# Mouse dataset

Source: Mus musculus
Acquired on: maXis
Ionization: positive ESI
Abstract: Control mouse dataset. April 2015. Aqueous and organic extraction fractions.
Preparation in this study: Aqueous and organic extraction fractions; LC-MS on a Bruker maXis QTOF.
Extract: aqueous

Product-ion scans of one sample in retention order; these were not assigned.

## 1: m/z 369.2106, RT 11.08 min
97.968 7
109.100 6
110.976 13
123.119 6
158.027 6
174.032 7
185.068 9
187.150 7
189.014 9
211.066 13
225.080 13
237.075 8
239.095 7
251.101 11
253.107 8
259.097 10
261.090 6
261.798 5
269.106 9
273.110 9
278.110 6
303.144 6
321.190 7
323.188 7
329.238 8
341.192 6
367.192 29
369.211 100

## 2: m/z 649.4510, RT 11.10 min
121.103 2
131.088 2
195.927 2
313.148 2
327.211 4
343.193 8
349.215 3
353.231 4
361.204 3
367.193 45
368.196 10
369.210 100
370.212 29
371.219 3
373.207 3
387.227 9
629.445 4

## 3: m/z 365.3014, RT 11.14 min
104.999 9
110.975 16
112.992 9
133.036 9
139.081 9
159.116 13
161.135 15
163.039 9
178.007 19
181.053 13
185.092 10
188.033 9
197.049 9
220.115 9
231.203 12
251.106 8
253.198 9
260.910 9
281.158 11
292.085 9
319.086 10
319.194 80
320.201 13
322.233 13
337.203 100
338.206 22
355.170 9
355.219 11

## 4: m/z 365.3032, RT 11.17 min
110.977 15
128.993 9
151.047 10
155.000 10
167.043 10
175.148 12
177.063 9
179.140 13
191.105 9
195.107 9
201.012 9
202.894 9
207.026 13
234.145 9
243.097 9
282.114 9
299.205 9
319.196 65
320.195 23
321.199 12
328.674 10
337.139 10
337.206 100
337.713 10
338.209 26
340.188 9
344.200 9
365.308 14

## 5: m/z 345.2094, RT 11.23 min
109.100 14
123.143 8
124.989 8
171.030 7
171.109 7
175.879 7
177.060 11
195.066 11
195.101 11
207.083 7
208.072 7
211.092 7
225.076 8
234.092 10
236.068 7
243.169 8
247.097 9
248.097 9
250.139 7
252.098 7
286.106 9
289.143 8
295.187 19
313.208 7
321.226 7
329.187 7
343.188 10
345.210 100

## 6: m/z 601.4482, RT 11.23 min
114.144 2
301.208 4
304.220 2
319.194 5
321.228 2
325.212 4
337.202 7
343.196 18
344.196 2
345.074 2
345.209 100
346.212 27
347.213 6
361.200 5
362.206 2
363.221 34
364.223 17
367.194 3
397.359 4
543.338 4

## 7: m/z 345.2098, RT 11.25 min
96.994 7
97.967 9
105.068 8
109.100 15
117.932 8
119.087 10
124.992 7
128.987 23
151.025 8
155.075 7
175.162 8
185.046 7
198.056 7
221.087 8
223.095 7
231.146 8
245.109 7
245.798 7
247.094 12
265.103 8
301.197 8
303.210 10
313.203 8
314.205 8
321.227 10
339.238 9
343.200 17
345.208 100

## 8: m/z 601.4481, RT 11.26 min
203.065 2
303.217 4
316.691 2
319.191 3
320.201 2
321.222 3
325.214 2
337.201 3
338.212 3
339.236 2
341.248 2
341.302 2
343.191 14
344.198 6
345.210 100
345.335 2
346.213 25
347.200 2
355.211 3
361.202 4
363.219 36
364.225 7
365.230 3
367.199 3
539.283 2
543.342 2
544.352 2
545.310 3

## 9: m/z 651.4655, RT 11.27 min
160.997 2
170.004 3
171.119 3
173.009 3
187.149 4
202.027 3
251.794 3
311.165 5
329.238 4
331.171 3
331.245 3
343.196 23
344.199 12
345.209 100
346.212 28
347.215 4
347.247 2
349.209 9
351.221 3
361.202 7
363.219 37
364.225 15
367.193 5
369.212 7
370.219 3
371.255 4
373.210 5
374.206 3

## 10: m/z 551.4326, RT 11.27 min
95.079 12
104.111 16
142.935 17
155.014 14
201.985 12
202.056 12
257.249 18
261.052 15
283.084 13
295.194 77
313.205 100
314.197 21
314.220 24
316.196 12
319.197 14
331.215 99
332.217 19
333.228 13
339.221 12
339.251 12
363.238 12
380.321 13
404.850 12
419.260 12
478.343 13
479.322 13
504.342 12
507.372 19

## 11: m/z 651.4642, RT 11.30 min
198.035 3
261.026 3
310.161 10
311.161 6
313.162 3
329.228 8
331.185 5
331.214 4
343.191 10
344.194 7
345.209 100
346.215 24
347.215 6
349.210 8
350.194 4
351.221 12
352.221 6
354.233 5
361.207 6
363.219 44
364.222 9
367.190 4
368.189 3
369.204 10
373.207 5
374.214 4
387.220 3
595.380 5

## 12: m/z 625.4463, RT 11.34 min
136.918 7
289.944 6
290.927 6
329.232 10
337.209 8
343.195 10
344.197 6
345.208 39
346.213 12
363.220 11
367.193 23
368.202 5
369.209 40
370.214 11
387.220 12
388.225 5
413.974 7
415.970 6
455.982 8
475.986 12
477.991 11
479.983 6
539.247 7
540.007 17
541.017 5
558.020 6
622.029 100
623.033 50
